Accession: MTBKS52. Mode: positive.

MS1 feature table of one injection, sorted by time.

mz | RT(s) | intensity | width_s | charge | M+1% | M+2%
716.688 | 1016 | 3.8e1 | 3 | - | - | -
600.544 | 1016 | 3.4e1 | 9 | - | - | -
561.507 | 1016 | 3.1e1 | 6 | - | - | -
542.550 | 1016 | 2.6e1 | 6 | - | - | -
701.664 | 1016 | 2.2e1 | 8 | - | - | -
533.475 | 1016 | 2.1e1 | 3 | - | - | -
647.615 | 1017 | 6.2e1 | 12 | - | - | -
616.576 | 1017 | 4.8e1 | 4 | - | - | -
522.497 | 1017 | 4.5e1 | 12 | - | - | -
656.596 | 1017 | 4.4e1 | 7 | - | - | -
663.647 | 1017 | 3.7e1 | 4 | - | - | -
496.484 | 1017 | 2.6e1 | 4 | 1 | 50 | -
530.469 | 1017 | 2.0e1 | 6 | - | - | -
480.441 | 1017 | 1.9e1 | 5 | - | - | -
197.970 | 1017 | 1.2e1 | 3 | - | - | -
566.880 | 1017 | 1.2e1 | 5 | - | - | -
633.612 | 1017 | 4.5e1 | 5 | - | - | -
563.524 | 1017 | 3.8e1 | 5 | - | - | -
546.499 | 1017 | 3.2e1 | 5 | - | - | -
583.601 | 1017 | 2.5e1 | 8 | - | - | -
747.710 | 1017 | 2.3e1 | 4 | - | - | -
544.470 | 1017 | 2.2e1 | 8 | - | - | -
527.530 | 1017 | 2.0e1 | 6 | - | - | -
507.463 | 1017 | 1.8e1 | 8 | - | - | -
401.945 | 1017 | 1.6e1 | 4 | - | - | -
643.579 | 1018 | 3.4e1 | 7 | - | - | -
584.596 | 1018 | 2.7e1 | 4 | - | - | -
257.136 | 1018 | 1.3e1 | 4 | - | - | -
661.651 | 1018 | 2.7e1 | 5 | - | - | -
598.509 | 1018 | 2.2e1 | 4 | - | - | -
952.583 | 1018 | 2.2e1 | 4 | - | - | -
593.404 | 1019 | 4.1e1 | 5 | - | - | -
743.708 | 1019 | 1.3e1 | 5 | - | - | -
543.463 | 1019 | 2.1e1 | 11 | - | - | -
249.167 | 1019 | 2.0e1 | 4 | - | - | -
697.647 | 1020 | 6.0e1 | 3 | - | - | -
698.648 | 1020 | 4.5e1 | 6 | - | - | -
376.315 | 1020 | 2.3e1 | 2 | - | - | -
391.285 | 1020 | 3.1e1 | 14 | - | - | -
193.161 | 1020 | 2.9e1 | 3 | - | - | -
304.300 | 1020 | 2.4e1 | 7 | - | - | -
443.327 | 1021 | 2.5e1 | 9 | - | - | -
821.531 | 1021 | 2.4e1 | 6 | - | - | -
1066.563 | 1021 | 2.1e1 | 7 | - | - | -
976.557 | 1021 | 1.4e1 | 3 | - | - | -
487.363 | 1021 | 3.1e1 | 9 | - | - | -
471.313 | 1021 | 2.5e1 | 4 | - | - | -
627.559 | 1021 | 2.3e1 | 5 | - | - | -
718.705 | 1022 | 5.3e1 | 8 | - | - | -
692.688 | 1022 | 5.2e1 | 5 | - | - | -
584.607 | 1022 | 4.3e1 | 5 | - | - | -
522.492 | 1022 | 4.1e1 | 3 | - | - | -
792.589 | 1022 | 3.2e1 | 6 | - | - | -
915.459 | 1022 | 2.5e1 | 3 | - | - | -
776.742 | 1022 | 2.2e1 | 4 | - | - | -
484.479 | 1022 | 1.8e1 | 2 | - | - | -
861.627 | 1022 | 1.5e1 | 4 | - | - | -
688.654 | 1022 | 6.0e1 | 6 | - | - | -
273.166 | 1022 | 5.7e1 | 38 | - | - | -
623.621 | 1022 | 5.6e1 | 13 | - | - | -
645.608 | 1022 | 5.4e1 | 5 | - | - | -
589.540 | 1022 | 4.9e1 | 4 | - | - | -
671.611 | 1022 | 4.1e1 | 8 | - | - | -
793.576 | 1022 | 2.4e1 | 4 | - | - | -
511.492 | 1022 | 2.3e1 | 11 | - | - | -
500.511 | 1022 | 2.2e1 | 6 | - | - | -
956.631 | 1022 | 1.5e1 | 4 | - | - | -
170.095 | 1022 | 1.2e1 | 4 | - | - | -
893.481 | 1023 | 6.1e1 | 9 | 1 | 63 | -
663.654 | 1023 | 6.0e1 | 7 | - | - | -
613.515 | 1023 | 5.2e1 | 3 | - | - | -
656.597 | 1023 | 5.1e1 | 4 | - | - | -
573.496 | 1023 | 3.0e1 | 5 | - | - | -
492.447 | 1023 | 2.5e1 | 7 | - | - | -
557.479 | 1023 | 2.3e1 | 11 | - | - | -
895.510 | 1023 | 1.8e1 | 4 | - | - | -
507.458 | 1023 | 1.6e1 | 2 | - | - | -
656.607 | 1023 | 5.8e1 | 7 | - | - | -
565.532 | 1023 | 5.7e1 | 6 | - | - | -
651.659 | 1023 | 4.5e1 | 6 | - | - | -
559.492 | 1023 | 3.9e1 | 3 | - | - | -
572.502 | 1023 | 3.1e1 | 6 | - | - | -
215.123 | 1023 | 2.8e1 | 4 | - | - | -
362.923 | 1023 | 2.7e1 | 5 | - | - | -
504.455 | 1023 | 1.7e1 | 4 | - | - | -
793.596 | 1023 | 1.7e1 | 5 | - | - | -
686.651 | 1024 | 5.5e1 | 5 | - | - | -
700.663 | 1024 | 4.7e1 | 6 | - | - | -
682.625 | 1024 | 4.2e1 | 5 | - | - | -
537.509 | 1024 | 4.1e1 | 7 | - | - | -
601.549 | 1024 | 3.6e1 | 6 | - | - | -
215.127 | 1024 | 3.0e1 | 4 | - | - | -
494.458 | 1024 | 2.7e1 | 5 | - | - | -
509.480 | 1024 | 2.4e1 | 7 | - | - | -
789.521 | 1024 | 2.4e1 | 6 | - | - | -
112.088 | 1024 | 1.5e1 | 7 | - | - | -
1001.515 | 1024 | 1.4e1 | 6 | - | - | -
540.539 | 1024 | 5.5e1 | 3 | - | - | -
619.584 | 1024 | 5.3e1 | 6 | - | - | -
628.580 | 1024 | 5.1e1 | 5 | - | - | -
534.494 | 1024 | 4.8e1 | 9 | - | - | -
665.673 | 1024 | 4.4e1 | 2 | - | - | -
684.626 | 1024 | 4.2e1 | 12 | 1 | 69 | -
669.592 | 1024 | 4.0e1 | 3 | - | - | -
539.529 | 1024 | 3.8e1 | 8 | - | - | -
667.573 | 1024 | 2.6e1 | 6 | - | - | -
506.462 | 1024 | 2.4e1 | 4 | - | - | -
639.539 | 1024 | 2.2e1 | 3 | - | - | -
186.149 | 1024 | 2.1e1 | 9 | - | - | -
798.742 | 1024 | 2.0e1 | 4 | - | - | -
526.524 | 1025 | 5.3e1 | 12 | - | - | -
586.526 | 1025 | 4.3e1 | 13 | - | - | -
599.510 | 1025 | 3.7e1 | 7 | - | - | -
464.375 | 1025 | 3.4e1 | 4 | - | - | -
469.926 | 1025 | 3.1e1 | 5 | - | - | -
326.878 | 1025 | 2.2e1 | 7 | - | - | -
478.438 | 1025 | 1.3e1 | 8 | - | - | -
712.667 | 1025 | 4.1e1 | 13 | - | - | -
859.610 | 1025 | 3.7e1 | 4 | - | - | -
555.568 | 1025 | 3.1e1 | 5 | - | - | -
570.477 | 1025 | 3.1e1 | 11 | - | - | -
304.973 | 1025 | 2.9e1 | 4 | - | - | -
514.530 | 1025 | 2.3e1 | 4 | - | - | -
637.635 | 1026 | 5.9e1 | 5 | - | - | -
738.709 | 1026 | 3.0e1 | 4 | - | - | -
802.776 | 1026 | 1.9e1 | 6 | - | - | -
275.162 | 1026 | 1.7e1 | 4 | - | - | -
603.556 | 1026 | 5.5e1 | 5 | - | - | -
540.549 | 1026 | 5.5e1 | 3 | - | - | -
696.640 | 1026 | 5.4e1 | 5 | 1 | 67 | -
736.538 | 1026 | 5.1e1 | 4 | - | - | -
560.510 | 1026 | 5.1e1 | 8 | - | - | -
102.091 | 1026 | 2.5e1 | 6 | - | - | -
669.602 | 1027 | 4.9e1 | 4 | - | - | -
698.657 | 1027 | 4.7e1 | 5 | - | - | -
546.502 | 1027 | 4.3e1 | 6 | - | - | -
627.556 | 1027 | 3.7e1 | 3 | - | - | -
471.326 | 1027 | 2.4e1 | 6 | - | - | -
217.103 | 1027 | 1.7e1 | 5 | - | - | -
701.412 | 1027 | 1.6e1 | 3 | - | - | -
600.547 | 1027 | 5.5e1 | 5 | - | - | -
563.528 | 1027 | 4.2e1 | 5 | - | - | -
535.496 | 1027 | 3.3e1 | 5 | - | - | -
689.675 | 1027 | 3.2e1 | 7 | - | - | -
566.884 | 1027 | 2.2e1 | 6 | - | - | -
147.932 | 1027 | 1.5e1 | 5 | - | - | -
691.147 | 1027 | 1.4e1 | 4 | - | - | -
479.436 | 1027 | 1.4e1 | 3 | - | - | -
574.529 | 1028 | 5.8e1 | 4 | - | - | -
670.619 | 1028 | 5.6e1 | 12 | - | - | -
399.304 | 1028 | 5.1e1 | 10 | - | - | -
581.575 | 1028 | 6.2e1 | 12 | - | - | -
645.598 | 1028 | 5.4e1 | 6 | - | - | -
657.604 | 1028 | 5.1e1 | 13 | - | - | -
716.701 | 1028 | 4.3e1 | 4 | - | - | -
641.582 | 1028 | 4.2e1 | 10 | - | - | -
728.680 | 1028 | 3.9e1 | 10 | - | - | -
182.190 | 1028 | 3.2e1 | 9 | - | - | -
587.525 | 1028 | 3.0e1 | 3 | - | - | -
685.192 | 1028 | 2.9e1 | 6 | - | - | -
686.191 | 1028 | 2.9e1 | 5 | - | - | -
523.499 | 1028 | 2.9e1 | 13 | - | - | -
513.520 | 1028 | 2.2e1 | 8 | - | - | -
659.615 | 1029 | 5.7e1 | 23 | - | - | -
623.625 | 1029 | 5.4e1 | 5 | - | - | -
714.674 | 1029 | 4.4e1 | 5 | - | - | -
653.670 | 1029 | 4.2e1 | 8 | - | - | -
572.503 | 1029 | 3.6e1 | 6 | - | - | -
686.204 | 1029 | 3.1e1 | 5 | - | - | -
698.211 | 1029 | 2.5e1 | 4 | - | - | -
518.469 | 1029 | 2.5e1 | 6 | - | - | -
860.608 | 1029 | 2.4e1 | 10 | - | - | -
541.547 | 1029 | 2.2e1 | 11 | - | - | -
699.213 | 1029 | 2.2e1 | 4 | - | - | -
197.973 | 1029 | 2.1e1 | 10 | - | - | -
567.567 | 1029 | 5.5e1 | 4 | - | - | -
575.522 | 1029 | 4.5e1 | 10 | - | - | -
420.325 | 1029 | 4.4e1 | 7 | - | - | -
724.697 | 1029 | 3.0e1 | 3 | - | - | -
304.976 | 1029 | 2.7e1 | 5 | - | - | -
569.834 | 1029 | 1.4e1 | 5 | - | - | -
706.705 | 1030 | 5.4e1 | 4 | - | - | -
656.595 | 1030 | 5.0e1 | 4 | - | - | -
551.530 | 1030 | 4.6e1 | 7 | - | - | -
643.584 | 1030 | 4.3e1 | 13 | - | - | -
933.528 | 1030 | 3.4e1 | 4 | - | - | -
776.746 | 1030 | 2.9e1 | 4 | - | - | -
576.405 | 1030 | 1.3e1 | 5 | - | - | -
614.542 | 1030 | 5.9e1 | 5 | - | - | -
675.654 | 1030 | 4.7e1 | 5 | - | - | -
629.576 | 1030 | 4.2e1 | 5 | - | - | -
518.456 | 1030 | 2.8e1 | 6 | - | - | -
545.481 | 1030 | 2.5e1 | 8 | - | - | -
772.770 | 1030 | 2.0e1 | 4 | - | - | -
259.148 | 1030 | 1.6e1 | 7 | - | - | -
362.922 | 1031 | 4.1e1 | 4 | - | - | -
859.597 | 1031 | 3.0e1 | 10 | - | - | -
613.644 | 1031 | 2.6e1 | 7 | - | - | -
605.890 | 1031 | 2.0e1 | 9 | - | - | -
124.084 | 1031 | 1.3e1 | 7 | - | - | -
661.634 | 1031 | 5.4e1 | 8 | - | - | -
553.543 | 1031 | 5.4e1 | 14 | - | - | -
642.593 | 1031 | 5.1e1 | 4 | - | - | -
732.708 | 1031 | 4.7e1 | 3 | - | - | -
487.364 | 1031 | 4.1e1 | 12 | - | - | -
573.506 | 1031 | 3.6e1 | 6 | - | - | -
535.503 | 1031 | 3.5e1 | 3 | - | - | -
521.481 | 1031 | 3.1e1 | 13 | - | - | -
355.279 | 1031 | 2.8e1 | 10 | - | - | -
519.469 | 1031 | 2.3e1 | 4 | - | - | -
508.935 | 1031 | 1.7e1 | 4 | - | - | -
359.240 | 1031 | 1.7e1 | 10 | - | - | -
365.886 | 1031 | 1.6e1 | 7 | - | - | -
705.832 | 1031 | 1.5e1 | 4 | - | - | -
654.609 | 1032 | 5.8e1 | 7 | - | - | -
730.700 | 1032 | 4.5e1 | 4 | - | - | -
229.138 | 1032 | 3.8e1 | 14 | - | - | -
685.648 | 1032 | 3.7e1 | 6 | - | - | -
401.936 | 1032 | 3.6e1 | 20 | - | - | -
558.489 | 1032 | 3.1e1 | 3 | - | - | -
326.881 | 1032 | 2.5e1 | 6 | - | - | -
507.458 | 1032 | 2.4e1 | 7 | - | - | -
893.489 | 1032 | 2.1e1 | 4 | - | - | -
516.440 | 1032 | 1.8e1 | 3 | - | - | -
186.146 | 1032 | 1.8e1 | 5 | - | - | -
607.406 | 1032 | 1.5e1 | 6 | - | - | -
112.086 | 1032 | 1.5e1 | 4 | - | - | -
769.734 | 1032 | 1.4e1 | 7 | - | - | -
524.512 | 1033 | 6.0e1 | 15 | - | - | -
619.591 | 1033 | 5.8e1 | 4 | - | - | -
577.540 | 1033 | 5.2e1 | 16 | - | - | -
597.608 | 1033 | 4.7e1 | 8 | - | - | -
740.690 | 1033 | 2.8e1 | 8 | - | - | -
414.278 | 1033 | 1.7e1 | 4 | - | - | -
443.321 | 1033 | 5.6e1 | 22 | - | - | -
574.520 | 1033 | 5.5e1 | 7 | - | - | -
549.510 | 1033 | 5.1e1 | 11 | - | - | -
522.496 | 1033 | 5.0e1 | 16 | - | - | -
563.530 | 1033 | 4.8e1 | 7 | - | - | -
526.533 | 1033 | 4.8e1 | 8 | - | - | -
586.525 | 1033 | 4.2e1 | 6 | - | - | -
542.562 | 1033 | 3.2e1 | 10 | - | - | -
496.470 | 1033 | 3.1e1 | 4 | - | - | -
747.700 | 1033 | 2.7e1 | 5 | - | - | -
941.718 | 1033 | 1.2e1 | 6 | - | - | -
628.576 | 1034 | 6.0e1 | 21 | - | - | -
430.910 | 1034 | 6.0e1 | 7 | - | - | -
663.649 | 1034 | 5.3e1 | 3 | - | - | -
510.497 | 1034 | 5.0e1 | 13 | - | - | -
656.605 | 1034 | 4.8e1 | 4 | - | - | -
567.553 | 1034 | 4.8e1 | 3 | - | - | -
531.390 | 1034 | 3.8e1 | 3 | - | - | -
496.480 | 1034 | 3.6e1 | 18 | - | - | -
525.516 | 1034 | 3.5e1 | 8 | - | - | -
575.407 | 1034 | 3.3e1 | 6 | - | - | -
584.601 | 1034 | 3.3e1 | 3 | - | - | -
146.981 | 1034 | 3.0e1 | 23 | - | - | -
452.406 | 1034 | 2.2e1 | 6 | - | - | -
147.935 | 1034 | 1.1e1 | 4 | - | - | -
600.537 | 1034 | 5.8e1 | 21 | - | - | -
597.601 | 1034 | 4.5e1 | 4 | - | - | -
673.637 | 1034 | 4.5e1 | 11 | - | - | -
587.521 | 1034 | 3.6e1 | 3 | - | - | -
498.494 | 1034 | 3.3e1 | 13 | - | - | -
498.899 | 1034 | 2.8e1 | 14 | - | - | -
471.330 | 1034 | 2.2e1 | 7 | - | - | -
651.655 | 1035 | 5.2e1 | 5 | - | - | -
641.566 | 1035 | 4.2e1 | 3 | - | - | -
559.490 | 1035 | 3.3e1 | 4 | - | - | -
722.681 | 1035 | 5.4e1 | 4 | - | - | -
584.608 | 1035 | 4.3e1 | 6 | - | - | -
738.706 | 1035 | 3.0e1 | 4 | - | - | -
733.687 | 1035 | 2.9e1 | 5 | - | - | -
751.516 | 1035 | 2.5e1 | 2 | - | - | -
605.902 | 1035 | 2.5e1 | 3 | - | - | -
755.681 | 1035 | 1.8e1 | 6 | - | - | -
524.518 | 1036 | 4.9e1 | 5 | - | - | -
748.695 | 1036 | 4.3e1 | 4 | - | - | -
420.318 | 1036 | 4.1e1 | 3 | - | - | -
508.483 | 1036 | 3.8e1 | 25 | - | - | -
619.433 | 1036 | 3.8e1 | 4 | - | - | -
573.496 | 1036 | 3.6e1 | 9 | - | - | -
525.505 | 1036 | 2.8e1 | 6 | - | - | -
711.654 | 1036 | 2.7e1 | 3 | - | - | -
527.532 | 1036 | 2.6e1 | 12 | - | - | -
523.488 | 1036 | 2.6e1 | 6 | - | - | -
528.539 | 1036 | 2.6e1 | 9 | - | - | -
575.394 | 1036 | 2.3e1 | 9 | - | - | -
513.509 | 1036 | 1.9e1 | 4 | - | - | -
571.606 | 1036 | 1.7e1 | 3 | - | - | -
217.105 | 1036 | 1.6e1 | 3 | - | - | -
847.679 | 1036 | 1.6e1 | 4 | - | - | -
629.574 | 1036 | 6.0e1 | 14 | - | - | -
667.590 | 1036 | 4.0e1 | 4 | - | - | -
537.911 | 1036 | 3.1e1 | 6 | - | - | -
555.564 | 1036 | 3.0e1 | 9 | - | - | -
545.468 | 1036 | 2.8e1 | 6 | - | - | -
484.485 | 1036 | 2.4e1 | 9 | - | - | -
729.674 | 1036 | 2.3e1 | 4 | - | - | -
509.482 | 1036 | 2.1e1 | 7 | - | - | -
492.450 | 1036 | 2.0e1 | 5 | - | - | -
663.454 | 1036 | 1.6e1 | 3 | - | - | -
124.087 | 1036 | 1.5e1 | 10 | - | - | -
548.515 | 1037 | 5.9e1 | 7 | - | - | -
399.303 | 1037 | 4.9e1 | 8 | - | - | -
556.572 | 1037 | 4.8e1 | 21 | - | - | -
569.577 | 1037 | 4.1e1 | 22 | - | - | -
102.127 | 1037 | 3.6e1 | 30 | - | - | -
355.281 | 1037 | 3.2e1 | 12 | - | - | -
627.554 | 1037 | 3.2e1 | 2 | - | - | -
530.458 | 1037 | 2.4e1 | 5 | - | - | -
514.542 | 1037 | 2.3e1 | 4 | - | - | -
802.780 | 1037 | 2.3e1 | 3 | - | - | -
775.534 | 1037 | 2.1e1 | 3 | - | - | -
809.865 | 1037 | 1.4e1 | 4 | - | - | -
853.441 | 1037 | 1.2e1 | 4 | - | - | -
129.988 | 1037 | 5.3e1 | 38 | - | - | -
731.720 | 1037 | 3.2e1 | 5 | - | - | -
566.883 | 1037 | 3.1e1 | 9 | - | - | -
626.653 | 1037 | 3.0e1 | 6 | - | - | -
823.539 | 1037 | 2.3e1 | 5 | - | - | -
197.977 | 1037 | 1.7e1 | 3 | - | - | -
661.634 | 1038 | 5.6e1 | 5 | - | - | -
469.920 | 1038 | 4.4e1 | 17 | - | - | -
549.506 | 1038 | 4.2e1 | 5 | - | - | -
547.493 | 1038 | 3.5e1 | 22 | - | - | -
717.671 | 1038 | 3.4e1 | 5 | - | - | -
706.704 | 1038 | 5.5e1 | 4 | - | - | -
704.680 | 1038 | 5.5e1 | 5 | - | - | -
671.608 | 1038 | 4.1e1 | 4 | - | - | -
655.576 | 1038 | 4.1e1 | 6 | - | - | -
571.503 | 1038 | 3.6e1 | 6 | - | - | -
521.486 | 1038 | 3.2e1 | 5 | - | - | -
591.556 | 1039 | 6.0e1 | 18 | - | - | -
702.668 | 1039 | 5.8e1 | 3 | - | - | -
536.509 | 1039 | 5.4e1 | 2 | - | - | -
362.925 | 1039 | 5.0e1 | 8 | - | - | -
746.722 | 1039 | 3.7e1 | 4 | - | - | -
700.528 | 1039 | 2.8e1 | 6 | - | - | -
611.526 | 1039 | 2.4e1 | 5 | - | - | -
470.461 | 1039 | 1.9e1 | 9 | - | - | -
391.281 | 1039 | 1.7e1 | 3 | - | - | -
581.571 | 1039 | 6.2e1 | 6 | - | - | -
694.685 | 1039 | 6.1e1 | 9 | - | - | -
598.615 | 1039 | 4.6e1 | 4 | - | - | -
644.504 | 1039 | 4.5e1 | 6 | - | - | -
304.969 | 1039 | 3.4e1 | 3 | - | - | -
229.142 | 1039 | 3.3e1 | 12 | - | - | -
585.498 | 1039 | 3.1e1 | 6 | - | - | -
484.471 | 1039 | 2.4e1 | 4 | - | - | -
756.733 | 1039 | 1.8e1 | 5 | - | - | -
522.497 | 1040 | 4.7e1 | 9 | - | - | -
572.519 | 1040 | 3.8e1 | 17 | - | - | -
699.644 | 1040 | 3.5e1 | 10 | - | - | -
506.468 | 1040 | 3.2e1 | 9 | - | - | -
182.191 | 1040 | 3.1e1 | 7 | - | - | -
766.731 | 1040 | 2.4e1 | 7 | - | - | -
779.712 | 1040 | 2.1e1 | 5 | - | - | -
465.402 | 1040 | 1.3e1 | 4 | - | - | -
614.559 | 1040 | 6.1e1 | 7 | - | - | -
617.570 | 1040 | 5.9e1 | 7 | - | - | -
591.552 | 1040 | 5.4e1 | 3 | - | - | -
563.522 | 1040 | 5.1e1 | 9 | - | - | -
553.545 | 1040 | 4.5e1 | 8 | - | - | -
551.525 | 1040 | 4.3e1 | 7 | - | - | -
701.652 | 1040 | 4.1e1 | 9 | - | - | -
613.544 | 1040 | 3.8e1 | 5 | - | - | -
697.667 | 1040 | 3.7e1 | 4 | - | - | -
703.679 | 1040 | 3.2e1 | 4 | - | - | -
726.688 | 1040 | 2.9e1 | 5 | - | - | -
518.468 | 1040 | 2.1e1 | 4 | - | - | -
809.839 | 1040 | 1.8e1 | 4 | - | - | -
641.687 | 1040 | 1.6e1 | 3 | - | - | -
683.624 | 1041 | 4.1e1 | 5 | - | - | -
455.307 | 1041 | 3.8e1 | 4 | - | - | -
545.480 | 1041 | 3.3e1 | 5 | - | - | -
691.692 | 1041 | 3.2e1 | 2 | - | - | -
496.469 | 1041 | 3.1e1 | 5 | - | - | -
519.453 | 1041 | 2.1e1 | 6 | - | - | -
491.419 | 1041 | 1.5e1 | 6 | - | - | -
627.555 | 1041 | 5.3e1 | 6 | - | - | -
629.565 | 1041 | 4.9e1 | 3 | - | - | -
469.917 | 1041 | 4.5e1 | 11 | - | - | -
587.520 | 1041 | 4.0e1 | 6 | - | - | -
102.089 | 1041 | 2.1e1 | 13 | - | - | -
751.505 | 1041 | 1.4e1 | 5 | - | - | -
702.674 | 1042 | 6.2e1 | 8 | - | - | -
637.632 | 1042 | 6.0e1 | 4 | - | - | -
642.591 | 1042 | 5.9e1 | 14 | - | - | -
663.646 | 1042 | 5.6e1 | 10 | - | - | -
685.635 | 1042 | 3.7e1 | 7 | - | - | -
558.493 | 1042 | 3.1e1 | 10 | - | - | -
541.554 | 1042 | 3.0e1 | 7 | - | - | -
508.932 | 1042 | 1.7e1 | 5 | - | - | -
666.819 | 1042 | 1.5e1 | 4 | - | - | -
304.298 | 1042 | 1.4e1 | 6 | - | - | -
103.955 | 1042 | 1.4e1 | 5 | - | - | -
440.944 | 1042 | 1.4e1 | 4 | - | - | -
565.536 | 1042 | 6.1e1 | 9 | - | - | -
581.578 | 1042 | 5.4e1 | 8 | - | - | -
